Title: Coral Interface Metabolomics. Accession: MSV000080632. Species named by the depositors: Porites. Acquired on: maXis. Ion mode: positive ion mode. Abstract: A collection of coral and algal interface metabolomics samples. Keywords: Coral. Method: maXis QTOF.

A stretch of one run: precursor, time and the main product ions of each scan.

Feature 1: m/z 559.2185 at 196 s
* m=150.083;h=0.32
* m=261.099;h=0.49
* m=292.140;h=0.36
* m=305.126;h=0.30
* m=307.103;h=0.32
* m=308.138;h=0.30
* m=319.104;h=0.70
* m=336.131;h=1.00
* m=337.137;h=0.25
* m=368.159;h=0.39
* m=454.175;h=0.28
* m=482.169;h=0.46
* m=499.197;h=0.59
* m=510.159;h=0.26

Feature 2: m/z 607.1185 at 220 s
* m=213.980;h=0.20
* m=248.100;h=0.10
* m=254.814;h=0.10
* m=276.158;h=0.12
* m=277.134;h=0.14
* m=277.862;h=0.10
* m=321.122;h=1.00
* m=322.116;h=0.13
* m=332.106;h=0.11
* m=338.146;h=0.17
* m=376.882;h=0.10
* m=377.933;h=0.10
* m=562.089;h=0.11
* m=564.097;h=0.11

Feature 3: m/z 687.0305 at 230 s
* m=80.934;h=0.10
* m=143.064;h=0.12
* m=170.097;h=0.10
* m=263.117;h=0.10
* m=265.137;h=0.13
* m=278.134;h=0.11
* m=292.140;h=0.17
* m=310.762;h=0.10
* m=321.121;h=1.00
* m=322.125;h=0.13
* m=338.147;h=0.45
* m=339.149;h=0.19
* m=517.356;h=0.11
* m=687.030;h=0.11

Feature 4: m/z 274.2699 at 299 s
* m=81.055;h=0.10
* m=88.062;h=0.14
* m=91.041;h=0.09
* m=93.069;h=0.11
* m=102.077;h=0.11
* m=106.070;h=0.09
* m=142.072;h=0.10
* m=146.066;h=0.09
* m=191.133;h=0.10
* m=212.230;h=0.15
* m=230.238;h=0.11
* m=256.258;h=0.19
* m=257.260;h=0.16
* m=274.269;h=1.00

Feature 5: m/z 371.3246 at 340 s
* m=92.044;h=0.10
* m=95.074;h=0.17
* m=105.055;h=0.09
* m=140.100;h=0.11
* m=143.074;h=0.08
* m=150.994;h=0.08
* m=157.093;h=0.09
* m=161.131;h=0.08
* m=165.084;h=0.09
* m=211.202;h=0.08
* m=212.203;h=0.08
* m=240.118;h=0.08
* m=268.259;h=1.00
* m=269.267;h=0.12

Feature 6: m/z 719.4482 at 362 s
* m=285.133;h=0.05
* m=345.240;h=0.05
* m=359.217;h=0.78
* m=360.219;h=0.32
* m=361.228;h=0.06
* m=381.199;h=0.21
* m=383.218;h=1.00
* m=383.271;h=0.06
* m=384.219;h=0.32
* m=384.272;h=0.06
* m=385.233;h=0.45
* m=385.278;h=0.07
* m=386.193;h=0.05
* m=386.233;h=0.07

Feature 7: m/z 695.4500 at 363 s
* m=197.071;h=0.19
* m=202.222;h=0.22
* m=226.163;h=0.21
* m=337.101;h=0.25
* m=359.216;h=1.00
* m=360.226;h=0.27
* m=361.227;h=0.24
* m=377.168;h=0.21
* m=383.218;h=0.37
* m=386.244;h=0.21
* m=405.200;h=0.22
* m=433.150;h=0.29
* m=478.743;h=0.19
* m=554.082;h=0.19

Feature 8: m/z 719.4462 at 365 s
* m=290.000;h=0.15
* m=331.254;h=0.12
* m=345.953;h=0.15
* m=357.148;h=0.11
* m=359.215;h=0.47
* m=359.272;h=0.13
* m=360.222;h=0.24
* m=361.227;h=0.24
* m=381.198;h=0.16
* m=382.205;h=0.16
* m=383.217;h=1.00
* m=384.223;h=0.26
* m=385.229;h=0.18
* m=480.143;h=0.12

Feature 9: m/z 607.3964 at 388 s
* m=107.037;h=0.04
* m=163.138;h=0.04
* m=204.047;h=0.05
* m=244.969;h=0.04
* m=277.206;h=0.07
* m=296.228;h=0.08
* m=315.189;h=1.00
* m=316.193;h=0.31
* m=317.204;h=0.42
* m=318.208;h=0.07
* m=371.175;h=0.04
* m=382.176;h=0.05
* m=485.157;h=0.05
* m=495.147;h=0.05

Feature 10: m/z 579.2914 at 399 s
* m=115.929;h=0.10
* m=127.102;h=0.12
* m=189.006;h=0.10
* m=203.133;h=0.09
* m=227.123;h=0.13
* m=279.135;h=0.09
* m=300.289;h=0.11
* m=301.136;h=1.00
* m=302.139;h=0.25
* m=359.244;h=0.10
* m=391.219;h=0.11
* m=395.277;h=0.10
* m=427.152;h=0.11
* m=446.306;h=0.10

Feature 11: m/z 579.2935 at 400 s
* m=80.930;h=0.09
* m=182.823;h=0.10
* m=188.987;h=0.09
* m=194.958;h=0.09
* m=206.079;h=0.09
* m=261.100;h=0.08
* m=263.227;h=0.08
* m=281.238;h=0.11
* m=301.137;h=1.00
* m=302.138;h=0.16
* m=325.159;h=0.08
* m=337.088;h=0.08
* m=367.223;h=0.09
* m=454.097;h=0.08

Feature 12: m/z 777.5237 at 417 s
* m=172.835;h=0.08
* m=349.277;h=0.12
* m=371.251;h=0.27
* m=389.263;h=0.15
* m=393.234;h=0.59
* m=394.236;h=0.27
* m=395.247;h=0.09
* m=409.328;h=0.08
* m=411.247;h=1.00
* m=411.312;h=0.08
* m=411.724;h=0.08
* m=412.248;h=0.13
* m=423.231;h=0.12
* m=462.387;h=0.08
